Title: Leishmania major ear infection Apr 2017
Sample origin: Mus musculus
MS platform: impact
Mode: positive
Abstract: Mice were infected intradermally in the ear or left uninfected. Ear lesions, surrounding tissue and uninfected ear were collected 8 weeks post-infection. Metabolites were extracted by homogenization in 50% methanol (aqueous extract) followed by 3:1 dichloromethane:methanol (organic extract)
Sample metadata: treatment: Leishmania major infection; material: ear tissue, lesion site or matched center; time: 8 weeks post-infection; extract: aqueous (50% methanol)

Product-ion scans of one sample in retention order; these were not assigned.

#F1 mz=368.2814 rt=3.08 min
strong (>30%): 85.036 368.283
medium (5-30%): 77.046 81.077 85.014 109.071 121.071 123.062 124.992 130.093 133.997 136.072 144.110 157.097 161.130 162.109 168.967 200.051 201.088 206.987 208.017 212.966 216.976 234.948 241.040 249.070 265.014 306.864 321.894 327.756 333.949 336.236 337.195 346.077 347.057 357.195

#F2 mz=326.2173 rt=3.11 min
strong (>30%): 79.062 81.077 93.075 95.093 121.106
medium (5-30%): 77.048 84.088 84.970 86.107 86.998 105.003 107.080 109.109 120.979 122.032 123.087 123.123 134.101 135.126 137.142 150.980 169.098 172.072 188.039 194.952 208.963 212.989 219.850 223.059 241.044 269.050 272.103 281.080 285.982 300.095 305.201

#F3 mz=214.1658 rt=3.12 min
strong (>30%): 79.028
medium (5-30%): 75.035 77.012 80.029 81.030 81.076 84.051 84.966 85.054 89.047 93.041 94.033 95.018 102.024 102.972 103.012 103.060 113.076 117.078 118.977 119.020 121.072 127.971 131.041 132.068 145.070 169.932 170.973 188.051 192.883 193.951 195.929 200.951 207.020
weak (<5%): 173.137

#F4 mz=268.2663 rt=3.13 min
strong (>30%): 238.257 268.266
medium (5-30%): 77.042 79.060 84.085 93.077 94.035 95.059 96.091 101.017 102.975 105.050 116.990 119.044 127.867 133.109 136.075 156.890 157.000 167.047 174.992 175.031 176.917 184.087 189.061 199.074 209.115 220.904 224.989 229.933 240.938 250.255 251.154 251.255

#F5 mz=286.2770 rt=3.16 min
strong (>30%): 92.057 250.254 268.266
medium (5-30%): 79.060 80.056 81.066 81.080 82.070 83.092 86.065 92.926 93.077 95.055 95.092 96.088 97.109 98.076 104.115 105.050 108.051 154.082 170.079 177.985 190.965 196.934 220.870 225.921 238.258 240.106 246.909 248.245 251.249 268.226 268.823 269.269 270.266

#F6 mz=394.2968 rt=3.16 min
strong (>30%): 85.036 394.294
medium (5-30%): 79.062 84.088 91.060 93.077 95.093 105.075 107.094 123.086 144.108 376.261
weak (<5%): 77.004 81.079 86.107 109.072 116.978 116.997 119.093 121.072 121.110 125.009 131.091 141.040 145.107 163.117 176.075 183.091 189.170 192.191 200.144 212.953 247.027 311.145 351.966 392.293

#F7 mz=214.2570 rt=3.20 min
strong (>30%): 79.027 81.077 84.966 98.069 118.073 120.986 131.020 133.983 151.086 165.067 176.063 178.070 192.098 200.064 209.088 212.084
medium (5-30%): 81.022 99.068 102.978 108.024 109.072 113.032 118.987 125.991 129.056 140.035 146.015 161.040 198.038

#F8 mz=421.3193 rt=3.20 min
strong (>30%): 376.261
medium (5-30%): 125.079 209.132 218.129 275.176 292.205 293.190 302.188 377.265 421.321
weak (<5%): 191.124 208.147 219.115 303.189 324.371 358.248 394.268

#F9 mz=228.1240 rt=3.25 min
strong (>30%): 176.062 194.073 217.049 217.119 218.076 226.125
medium (5-30%): 84.967 115.989 133.047 140.041 158.056 160.036 179.028 189.086 198.067 200.804 203.898 207.791 208.055 209.097 215.806 216.815 217.239

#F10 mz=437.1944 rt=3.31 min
strong (>30%): 437.195
medium (5-30%): 85.037
weak (<5%): 83.092 84.089 95.094 104.111 105.073 107.091 109.071 123.000 125.005 138.940 144.109 160.847 168.983 172.953 172.982 176.994 184.077 192.038 195.119 203.144 208.151 209.136 225.095 226.895 239.044 259.089 303.123 304.110 362.834 376.263 376.858 390.287 418.202 435.310

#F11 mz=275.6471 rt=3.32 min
strong (>30%): 79.060 86.104 95.094 104.113 112.996 136.934 172.955 184.078 190.965
medium (5-30%): 74.984 81.075 86.092 98.990 105.072 118.927 119.024 124.974 125.005 131.006 137.135 154.950 158.046 166.994 173.061 180.962 190.924 198.973 199.936 208.935 214.946 228.986 234.954 234.988 238.835 240.102 256.009

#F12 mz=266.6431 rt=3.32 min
strong (>30%): 86.103 104.113 118.926 125.005 136.936 154.947 172.956 184.078 190.967 198.970 216.982
medium (5-30%): 80.065 81.076 87.108 91.062 93.075 95.090 98.989 102.933 112.998 115.982 131.006 139.034 149.017 162.952 180.961 190.940 193.049 199.983 210.972 217.991 228.980 246.995
weak (<5%): 120.094 235.000 240.102

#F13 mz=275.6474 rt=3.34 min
strong (>30%): 79.062 81.076 86.104 104.114 107.090 125.004 184.077 190.969 216.983
medium (5-30%): 87.108 91.058 95.091 98.992 105.116 113.001 116.995 131.007 135.127 136.936 140.988 150.049 154.946 156.922 167.035 172.958 198.976 203.937 206.947 214.947 231.932 232.958 233.928 234.948 240.101 252.967 274.026

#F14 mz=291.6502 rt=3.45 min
strong (>30%): 86.104 104.113 125.006 136.937 154.947 172.957 184.078 190.967 198.972 216.981
medium (5-30%): 79.062 81.078 91.062 93.077 95.057 95.094 98.991 105.051 105.079 112.997 118.927 131.007 148.045 149.017 162.951 166.066 180.962 208.977 210.972 217.992 226.022 228.983 234.988 240.103 258.045
weak (<5%): 77.046

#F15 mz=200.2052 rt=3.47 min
strong (>30%): 200.206
medium (5-30%): 79.062 88.082 90.952 102.099 107.002 116.113 148.066 153.982 158.016 165.093 181.173 186.069
weak (<5%): 81.072 91.122 93.077 158.146 197.049

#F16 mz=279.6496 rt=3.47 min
strong (>30%): 81.078 86.103 104.113 125.005 136.937 154.948 172.957 184.077 190.966 216.983
medium (5-30%): 79.061 80.067 91.061 93.076 95.053 95.092 98.991 105.076 112.997 118.926 131.002 149.018 152.003 162.954 173.930 174.990 180.959 184.046 185.085 198.973 210.972 217.985 228.980 234.995 240.097 263.238

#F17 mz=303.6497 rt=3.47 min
strong (>30%): 86.103 91.061 104.113 172.955 184.077 190.965 198.972 216.979
medium (5-30%): 79.060 93.078 98.989 105.052 105.076 112.997 118.927 125.006 131.006 136.936 139.039 140.991 144.997 154.946 157.000 166.067 167.025 169.005 180.962 181.025 183.015 209.051 216.944 217.979 227.061 228.978 240.104 259.095

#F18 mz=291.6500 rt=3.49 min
strong (>30%): 86.104 91.061 104.113 125.004 131.007 136.936 154.948 172.956 184.077 190.966 198.972 216.983
medium (5-30%): 79.062 93.078 98.989 105.050 105.076 112.996 118.927 128.069 139.037 149.016 152.005 159.035 162.956 163.016 167.027 180.962 185.080 189.959 199.983 210.968 217.993 228.977 240.100 262.041

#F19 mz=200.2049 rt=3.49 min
strong (>30%): 200.204
medium (5-30%): 74.940 76.907 81.079 91.062 95.055 100.026 102.093 114.975 116.114 117.934 124.949 134.994 165.090 174.053 176.982
weak (<5%): 177.068 177.959 181.989

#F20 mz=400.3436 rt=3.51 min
strong (>30%): 85.036
medium (5-30%): 86.039 144.107 398.242 400.344
weak (<5%): 84.089 129.084 239.241 341.269

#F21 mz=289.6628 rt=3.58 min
strong (>30%): 86.105 104.113 172.956 184.077 190.968 216.981
medium (5-30%): 79.061 81.077 91.060 93.076 98.992 102.097 105.078 112.994 118.928 125.006 131.005 136.936 139.036 140.990 154.943 173.931 180.956 185.081 187.933 188.930 198.970 199.943 201.927 210.976 228.943 231.933 232.956 234.992 240.110 256.027

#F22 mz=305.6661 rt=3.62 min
strong (>30%): 86.103 91.061 104.113 125.005 136.936 154.946 162.951 172.957 184.077 216.983
medium (5-30%): 79.063 81.077 92.064 97.975 98.990 105.076 112.996 118.926 119.091 131.006 139.041 143.019 149.018 167.023 180.961 181.966 190.967 192.958 198.972 205.960 208.974 210.973 217.991 228.982 240.105 305.666

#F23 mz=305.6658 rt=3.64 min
strong (>30%): 79.062 86.103 91.061 104.113 136.937 154.946 172.954 180.960 184.077 190.966 216.982
medium (5-30%): 81.078 92.066 93.077 98.990 105.052 105.077 112.998 116.068 118.927 125.005 131.092 139.034 141.078 145.103 147.007 149.018 162.949 166.070 198.969 199.978 208.976 215.064 228.982 252.103 305.666

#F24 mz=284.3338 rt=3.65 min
strong (>30%): 136.935 154.946 172.957 190.967 284.334
medium (5-30%): 86.104 91.060 92.954 118.929 131.005 135.000 139.011 154.877 174.987 193.966 199.065 201.002 210.966 216.984 228.981 234.938 254.891 255.094 259.108 259.132 269.110 272.996 276.035
weak (<5%): 81.075 98.988 140.990 147.120 158.936 184.079 243.097 276.010

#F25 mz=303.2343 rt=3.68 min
strong (>30%): 81.076 91.061 93.077 105.051 105.077 119.090 131.092 136.937 154.947 172.957
medium (5-30%): 79.061 82.081 86.107 88.046 92.067 95.056 95.092 103.060 104.113 106.081 107.091 117.076 125.004 129.075 130.078 133.107 143.093 145.106 157.106 175.155 184.078 190.967 210.971 216.983 228.978 303.237

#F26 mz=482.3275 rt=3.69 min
strong (>30%): 86.103 98.991 104.114 125.006 184.077 341.310
medium (5-30%): 85.038 87.107 93.077 185.080 240.104 310.319 339.292 342.310 464.317
weak (<5%): 81.075 83.094 91.061 105.121 117.000 124.023 126.006 142.032 143.016 154.948 155.009 172.961 182.026 246.930 267.092 337.007 338.291 341.255 465.321 480.310 480.346

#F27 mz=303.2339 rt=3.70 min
strong (>30%): 79.061 81.078 86.104 91.061 93.077 105.076 117.075 119.091 154.947 172.957 184.079 190.968 228.984
medium (5-30%): 88.046 95.055 98.992 103.059 104.114 105.050 107.093 112.994 115.060 118.924 121.105 125.005 128.065 129.075 131.091 133.105 136.933 145.107 175.154 197.139 216.984 246.988 303.232

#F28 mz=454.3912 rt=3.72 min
strong (>30%): 85.036
medium (5-30%): 144.107 454.391
weak (<5%): 84.091 86.041 86.103 91.059 97.106 136.939 280.302 452.362

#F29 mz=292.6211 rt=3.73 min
strong (>30%): 136.935 154.949 172.957 190.967
medium (5-30%): 79.062 81.081 86.103 88.045 91.061 93.076 103.062 104.112 105.008 105.078 112.997 118.083 118.924 125.007 133.104 148.009 162.957 167.093 174.992 184.050 184.072 185.072 192.962 197.051 199.939 208.977 210.974 228.980 229.076 232.974 246.988 247.934

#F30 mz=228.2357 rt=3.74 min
strong (>30%): 228.236
medium (5-30%): 88.083
weak (<5%): 81.042 83.057 85.108 89.089 94.081 94.949 95.092 97.075 97.107 100.083 102.093 112.124 116.107 116.975 118.974 119.980 121.108 122.110 130.117 135.996 141.896 144.143 152.995 156.100 158.020 158.168 172.175 185.103 188.990 199.085 207.061

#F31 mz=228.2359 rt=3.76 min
strong (>30%): 228.237
medium (5-30%): 88.083 102.096 136.961 144.147
weak (<5%): 79.065 83.091 86.067 89.087 113.011 113.965 116.976 117.932 119.982 125.098 129.979 141.029 141.989 143.966 149.080 153.068 154.963 156.149 158.163 158.189 163.998 172.172 210.221 215.054 225.040

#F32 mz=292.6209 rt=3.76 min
strong (>30%): 136.936 154.946 172.957 190.966
medium (5-30%): 79.065 81.077 86.104 88.048 102.933 104.116 118.926 149.015 172.931 184.078 192.962 208.978 210.970 228.984 246.991
weak (<5%): 91.060 93.077 95.094 98.988 105.053 105.076 106.061 125.003 135.002 139.036 148.006 174.956 198.976 216.884 229.981 230.996 244.027

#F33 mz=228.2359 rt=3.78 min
strong (>30%): 228.236
medium (5-30%): 88.083 102.097 118.971
weak (<5%): 79.064 81.074 84.086 85.069 85.109 90.953 93.071 105.051 114.975 116.110 117.067 117.993 125.000 128.972 134.994 136.958 144.105 153.960 154.946 154.967 157.096 173.023 173.795 173.951 176.019 183.940 184.977 193.033 196.978 209.195 215.094

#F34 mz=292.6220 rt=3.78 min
strong (>30%): 136.937 154.946 172.956 190.967
medium (5-30%): 79.062 81.078 86.106 88.046 91.060 93.076 102.931 104.113 105.076 118.926 119.932 131.008 158.938 174.988 176.927 184.074 192.961 198.973 210.972 216.985 228.978 229.992
weak (<5%): 105.053 112.997 115.000 124.001 153.940 159.046 188.959 208.979 213.001 265.053

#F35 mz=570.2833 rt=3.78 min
strong (>30%): 86.104 88.046 98.990 104.113 125.005 184.078
medium (5-30%): 79.061 81.077 87.104 91.061 93.077 105.051 105.076 107.090 117.001 117.074 119.091 129.075 131.092 143.091 145.108 173.026 385.275 481.230 568.346
weak (<5%): 80.065 95.092 115.060 121.107 133.106 159.121 185.081 185.136 386.281 389.307 570.288

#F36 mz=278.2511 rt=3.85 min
strong (>30%): 81.076 93.076 95.093 136.937 154.947 172.956 190.965
medium (5-30%): 79.062 84.965 88.045 91.063 94.080 95.054 100.079 107.090 109.107 119.093 120.945 121.111 126.011 136.125 147.108 159.042 163.123 169.943 178.135 181.028 184.075 186.939 210.971 216.033 216.982 228.981 230.998 261.225 278.251

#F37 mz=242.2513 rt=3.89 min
strong (>30%): 242.252
medium (5-30%): 88.081 89.042 89.085 98.985 111.090 128.114 129.047 134.984 145.092 146.996 194.994 223.163 231.004
weak (<5%): 171.088 228.911

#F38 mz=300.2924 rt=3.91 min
strong (>30%): 79.065 81.077 91.061 95.093 136.941 154.946 172.957 190.964 283.263
medium (5-30%): 88.048 98.979 109.073 118.087 120.946 121.108 125.013 133.107 159.058 172.918 174.929 188.927 197.089 198.969 208.937 210.980 212.973 221.232 228.945 228.985 246.994 248.903 273.160 282.242 282.280 283.285 300.292

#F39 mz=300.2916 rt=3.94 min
strong (>30%): 79.065 136.937 154.945 172.955 190.966
medium (5-30%): 81.078 87.943 88.046 91.065 104.110 105.986 107.091 118.928 131.976 133.114 138.079 139.104 159.083 167.002 168.994 171.009 184.078 185.927 191.003 205.944 210.971 212.081 228.979 228.999 229.950 230.928 239.245 243.933 246.982 285.008 286.007

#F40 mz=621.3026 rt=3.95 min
strong (>30%): 79.062 91.060 95.092 98.991 361.275 619.440
medium (5-30%): 75.052 81.038 81.078 86.103 93.077 97.072 105.076 107.091 109.106 117.075 119.090 129.060 129.074 131.092 133.104 143.090 145.105 147.124 155.015 157.106 158.110 171.123 175.154 184.082 203.186 204.191 262.185 269.941 283.022 287.240
